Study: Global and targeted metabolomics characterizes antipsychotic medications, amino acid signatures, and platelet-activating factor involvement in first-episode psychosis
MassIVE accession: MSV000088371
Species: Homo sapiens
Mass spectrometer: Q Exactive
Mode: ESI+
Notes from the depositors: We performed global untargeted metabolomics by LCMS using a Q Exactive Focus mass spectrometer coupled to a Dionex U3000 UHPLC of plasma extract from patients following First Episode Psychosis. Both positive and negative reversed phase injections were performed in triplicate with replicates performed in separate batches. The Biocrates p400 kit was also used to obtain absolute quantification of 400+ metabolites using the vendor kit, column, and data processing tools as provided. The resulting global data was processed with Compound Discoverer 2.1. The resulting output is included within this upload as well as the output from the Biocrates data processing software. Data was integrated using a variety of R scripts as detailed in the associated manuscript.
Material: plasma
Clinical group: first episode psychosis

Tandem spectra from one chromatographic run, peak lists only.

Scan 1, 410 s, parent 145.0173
# DOMINANT (above 50% of base peak)
56.9651
# INTERMEDIATE (15-50%)
62.9293
# MINOR (below 15%)
84.9598 88.0758 97.0077 119.0017 120.9807 121.9662 122.0194 137.0120

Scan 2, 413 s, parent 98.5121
# DOMINANT (above 50% of base peak)
56.9651
# MINOR (below 15%)
55.9348 56.0380 72.9272 72.9371 75.8927

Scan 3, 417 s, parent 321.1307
# DOMINANT (above 50% of base peak)
321.1309
# INTERMEDIATE (15-50%)
56.9651
# MINOR (below 15%)
58.9705 73.9118 123.9118 159.9845 231.9954 233.9909

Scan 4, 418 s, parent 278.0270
# DOMINANT (above 50% of base peak)
56.9651 250.0058
# INTERMEDIATE (15-50%)
231.9952
# MINOR (below 15%)
55.9348 73.9914 74.9754 232.9988 236.0715 255.0112 273.0219

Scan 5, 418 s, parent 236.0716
# DOMINANT (above 50% of base peak)
56.9651
# INTERMEDIATE (15-50%)
55.9347 231.9962
# MINOR (below 15%)
66.0647 72.0497 73.9912 236.0722

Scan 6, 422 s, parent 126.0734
# DOMINANT (above 50% of base peak)
56.9651 84.9597
# INTERMEDIATE (15-50%)
102.9703
# MINOR (below 15%)
71.9519 93.0367 120.9808

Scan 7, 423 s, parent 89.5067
# DOMINANT (above 50% of base peak)
56.9651
# INTERMEDIATE (15-50%)
55.9347 72.9370
# MINOR (below 15%)
53.0564 57.9352 79.9657 85.8718

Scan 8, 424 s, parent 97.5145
# DOMINANT (above 50% of base peak)
56.9651
# INTERMEDIATE (15-50%)
55.9348
# MINOR (below 15%)
72.9372 90.9476

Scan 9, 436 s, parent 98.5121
# DOMINANT (above 50% of base peak)
56.9651
# MINOR (below 15%)
51.3008 52.5430 55.9346 63.3805 66.8127 72.9373 73.5984

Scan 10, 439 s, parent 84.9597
# DOMINANT (above 50% of base peak)
56.9651
# INTERMEDIATE (15-50%)
84.9598
# MINOR (below 15%)
53.0025 71.9519

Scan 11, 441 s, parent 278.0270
# DOMINANT (above 50% of base peak)
56.9651
# INTERMEDIATE (15-50%)
231.9951 250.0057
# MINOR (below 15%)
55.9346 73.9913 213.9843 232.9988 236.0715 255.0122 273.0219

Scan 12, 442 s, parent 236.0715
# DOMINANT (above 50% of base peak)
56.9651
# INTERMEDIATE (15-50%)
231.9950
# MINOR (below 15%)
51.0362 55.9347 68.9358 74.9753 148.8297 198.0909 236.0735

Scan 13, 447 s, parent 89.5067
# DOMINANT (above 50% of base peak)
56.9651
# INTERMEDIATE (15-50%)
55.9348 72.9372
# MINOR (below 15%)
56.9979

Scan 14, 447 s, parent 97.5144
# DOMINANT (above 50% of base peak)
56.9651
# MINOR (below 15%)
55.9347 72.9373 90.9477

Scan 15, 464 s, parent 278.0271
# DOMINANT (above 50% of base peak)
56.9652 250.0058
# INTERMEDIATE (15-50%)
231.9952
# MINOR (below 15%)
55.9348 73.9913 74.9755 213.9842 236.0715 255.0114 273.0213

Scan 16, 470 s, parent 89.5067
# DOMINANT (above 50% of base peak)
56.9651
# INTERMEDIATE (15-50%)
55.9347 72.9373
# MINOR (below 15%)
57.6373 63.8013 64.4009 67.8458 76.3045

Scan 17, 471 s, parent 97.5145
# DOMINANT (above 50% of base peak)
56.9651
# MINOR (below 15%)
55.9348 72.9372 90.9476

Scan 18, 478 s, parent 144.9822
# DOMINANT (above 50% of base peak)
62.9293
# INTERMEDIATE (15-50%)
56.9652 84.9596 97.0076 121.9662 122.0192
# MINOR (below 15%)
55.9348 58.0653 88.0758 102.9703

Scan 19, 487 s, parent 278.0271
# DOMINANT (above 50% of base peak)
56.9651
# INTERMEDIATE (15-50%)
231.9951 250.0058
# MINOR (below 15%)
73.9913 74.9754 213.9843 232.9974 236.0716 255.0111 273.0214

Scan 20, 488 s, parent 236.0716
# DOMINANT (above 50% of base peak)
56.9651
# INTERMEDIATE (15-50%)
55.9348 231.9945
# MINOR (below 15%)
72.9371 73.9913 75.0354 196.1687 213.9217 215.9761 236.0721

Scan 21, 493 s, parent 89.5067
# DOMINANT (above 50% of base peak)
56.9651
# INTERMEDIATE (15-50%)
55.9348 72.9372
# MINOR (below 15%)
50.3647 70.3947 87.4957

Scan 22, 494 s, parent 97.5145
# DOMINANT (above 50% of base peak)
56.9651
# MINOR (below 15%)
55.9347 72.9372 90.9477

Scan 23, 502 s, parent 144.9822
# DOMINANT (above 50% of base peak)
62.9293
# INTERMEDIATE (15-50%)
56.9651 84.9599 97.0077 121.9661 122.0195
# MINOR (below 15%)
58.0655 60.0446 88.0760 102.9701

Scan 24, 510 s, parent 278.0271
# DOMINANT (above 50% of base peak)
56.9651 231.9951
# INTERMEDIATE (15-50%)
250.0057
# MINOR (below 15%)
55.9348 73.9914 74.9754 213.9842 236.0718 255.0113 273.0221

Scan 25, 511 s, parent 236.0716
# DOMINANT (above 50% of base peak)
56.9651
# INTERMEDIATE (15-50%)
231.9949
# MINOR (below 15%)
55.9347 60.9345 73.9914 112.9283 196.1694 213.9221 236.0714

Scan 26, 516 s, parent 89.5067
# DOMINANT (above 50% of base peak)
56.9651
# INTERMEDIATE (15-50%)
55.9347 72.9373
# MINOR (below 15%)
57.9352

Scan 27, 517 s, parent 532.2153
# DOMINANT (above 50% of base peak)
56.9651
# MINOR (below 15%)
91.9230 164.1244 172.9429 190.9531 195.9585 213.9688 376.0124 445.1555 509.1985

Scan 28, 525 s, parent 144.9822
# DOMINANT (above 50% of base peak)
62.9293
# INTERMEDIATE (15-50%)
56.9651 84.9597 121.9663
# MINOR (below 15%)
57.0703 88.0758 91.9251 97.0077 102.9704 122.0192

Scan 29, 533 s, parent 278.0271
# DOMINANT (above 50% of base peak)
56.9651 231.9951
# INTERMEDIATE (15-50%)
250.0057
# MINOR (below 15%)
73.9914 74.9754 213.9846 236.0716 251.0091 255.0108 273.0222

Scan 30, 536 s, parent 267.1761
# DOMINANT (above 50% of base peak)
57.0701 267.1757
# INTERMEDIATE (15-50%)
56.9651
# MINOR (below 15%)
157.9639

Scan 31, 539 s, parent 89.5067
# DOMINANT (above 50% of base peak)
55.9347 56.9651
# INTERMEDIATE (15-50%)
72.9371
# MINOR (below 15%)
54.9380 57.9350

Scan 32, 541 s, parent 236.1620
# DOMINANT (above 50% of base peak)
56.9651
# INTERMEDIATE (15-50%)
236.1620
# MINOR (below 15%)
55.9348 57.0702 73.9914 78.8805 196.1702 197.8865 213.9215 231.9951

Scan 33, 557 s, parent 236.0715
# DOMINANT (above 50% of base peak)
56.9651
# INTERMEDIATE (15-50%)
231.9946
# MINOR (below 15%)
55.9348 62.9182 63.9672 72.9373 73.9916 100.0188 151.8320 236.0728

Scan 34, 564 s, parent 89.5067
# DOMINANT (above 50% of base peak)
56.9651
# INTERMEDIATE (15-50%)
55.9348 72.9372
# MINOR (below 15%)
57.9351

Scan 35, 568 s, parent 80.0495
# DOMINANT (above 50% of base peak)
56.9652
# INTERMEDIATE (15-50%)
53.0026 80.0496
# MINOR (below 15%)
51.0035

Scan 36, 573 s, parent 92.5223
# DOMINANT (above 50% of base peak)
52.0186 59.9305 60.9580
# INTERMEDIATE (15-50%)
61.9281 62.9293
# MINOR (below 15%)
51.0233 56.9651 58.9609 60.9308 63.9280

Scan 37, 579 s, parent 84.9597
# DOMINANT (above 50% of base peak)
56.9651
# INTERMEDIATE (15-50%)
84.9597
# MINOR (below 15%)
53.0026 59.9367 65.0188 71.9520

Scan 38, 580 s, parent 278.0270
# DOMINANT (above 50% of base peak)
56.9651 231.9951 250.0057
# MINOR (below 15%)
73.9914 74.9755 213.9840 232.9987 236.0715 255.0110 273.0218

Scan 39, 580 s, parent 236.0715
# DOMINANT (above 50% of base peak)
56.9651
# INTERMEDIATE (15-50%)
73.9914 231.9953
# MINOR (below 15%)
50.0272 51.0232 55.9347 91.9239 133.0970 150.9004 196.1701

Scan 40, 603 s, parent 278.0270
# DOMINANT (above 50% of base peak)
56.9651 250.0057
# INTERMEDIATE (15-50%)
231.9951
# MINOR (below 15%)
73.9914 74.9754 232.9986 236.0717 251.0085 255.0110 273.0215

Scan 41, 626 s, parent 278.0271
# DOMINANT (above 50% of base peak)
56.9651
# INTERMEDIATE (15-50%)
231.9951 250.0058
# MINOR (below 15%)
73.9912 236.0710 251.0063 255.0113

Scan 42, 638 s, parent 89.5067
# DOMINANT (above 50% of base peak)
56.9651
# INTERMEDIATE (15-50%)
55.9347 57.9351 72.9371

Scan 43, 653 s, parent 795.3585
# DOMINANT (above 50% of base peak)
409.1750
# MINOR (below 15%)
60.0811 86.0965 124.9999 184.0734 410.1787 795.3582

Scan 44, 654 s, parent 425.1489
# DOMINANT (above 50% of base peak)
56.9650 343.1943 425.1489
# INTERMEDIATE (15-50%)
86.0963
# MINOR (below 15%)
71.0731 91.9248 256.1357

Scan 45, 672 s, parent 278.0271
# DOMINANT (above 50% of base peak)
56.9651
# INTERMEDIATE (15-50%)
231.9951 250.0059
# MINOR (below 15%)
51.0234 57.0703 73.9914 149.0232 236.0710 255.0117 273.0225

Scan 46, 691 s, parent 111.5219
# DOMINANT (above 50% of base peak)
57.9351
# INTERMEDIATE (15-50%)
59.9305
# MINOR (below 15%)
54.0756 56.9649

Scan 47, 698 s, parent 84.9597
# DOMINANT (above 50% of base peak)
56.9651
# INTERMEDIATE (15-50%)
84.9597
# MINOR (below 15%)
71.9519

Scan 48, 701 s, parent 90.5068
# DOMINANT (above 50% of base peak)
56.9651 57.9351
# INTERMEDIATE (15-50%)
55.9347 59.9305
# MINOR (below 15%)
72.9373

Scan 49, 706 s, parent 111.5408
# DOMINANT (above 50% of base peak)
57.9351
# INTERMEDIATE (15-50%)
59.9305
# MINOR (below 15%)
82.9805

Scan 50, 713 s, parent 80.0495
# DOMINANT (above 50% of base peak)
53.0026
# INTERMEDIATE (15-50%)
56.9651 80.0496
# MINOR (below 15%)
55.0182

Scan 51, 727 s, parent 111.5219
# DOMINANT (above 50% of base peak)
57.9351
# INTERMEDIATE (15-50%)
59.9305
# MINOR (below 15%)
54.9445 74.9378 85.1026 88.0044

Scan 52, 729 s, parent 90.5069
# DOMINANT (above 50% of base peak)
56.9652 57.9351
# INTERMEDIATE (15-50%)
55.9348 59.9306
# MINOR (below 15%)
65.0384 72.9374

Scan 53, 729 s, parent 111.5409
# DOMINANT (above 50% of base peak)
57.9351
# INTERMEDIATE (15-50%)
59.9306
# MINOR (below 15%)
64.9381 74.9375 108.9865

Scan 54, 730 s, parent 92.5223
# DOMINANT (above 50% of base peak)
52.0186 59.9305
# INTERMEDIATE (15-50%)
61.9281
# MINOR (below 15%)
60.9310 60.9579 62.9292

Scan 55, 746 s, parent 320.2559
# DOMINANT (above 50% of base peak)
320.2561
# MINOR (below 15%)
50.9782 56.9651 84.0648 126.9390 184.0166 192.9613 213.2505 231.9926 250.0047

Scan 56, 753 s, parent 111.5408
# DOMINANT (above 50% of base peak)
57.9351 59.9305
# MINOR (below 15%)
74.9376 75.9642 88.0045

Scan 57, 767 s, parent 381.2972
# DOMINANT (above 50% of base peak)
381.3001
# MINOR (below 15%)
57.0702 60.9579 63.0743 102.1058 174.9523 184.0746 270.9077 352.9149

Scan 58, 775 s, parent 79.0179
# DOMINANT (above 50% of base peak)
53.0026
# INTERMEDIATE (15-50%)
56.9651 63.9980 79.0212
# MINOR (below 15%)
55.0182 56.9002 57.9353 61.0110 71.6886 71.9314

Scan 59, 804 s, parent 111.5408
# DOMINANT (above 50% of base peak)
57.9351
# INTERMEDIATE (15-50%)
59.9305
# MINOR (below 15%)
58.9328 60.0079 62.0486 74.9376 80.9178 91.9052

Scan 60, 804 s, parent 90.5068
# DOMINANT (above 50% of base peak)
56.9651 57.9351
# INTERMEDIATE (15-50%)
59.9305
# MINOR (below 15%)
55.9348 74.9374
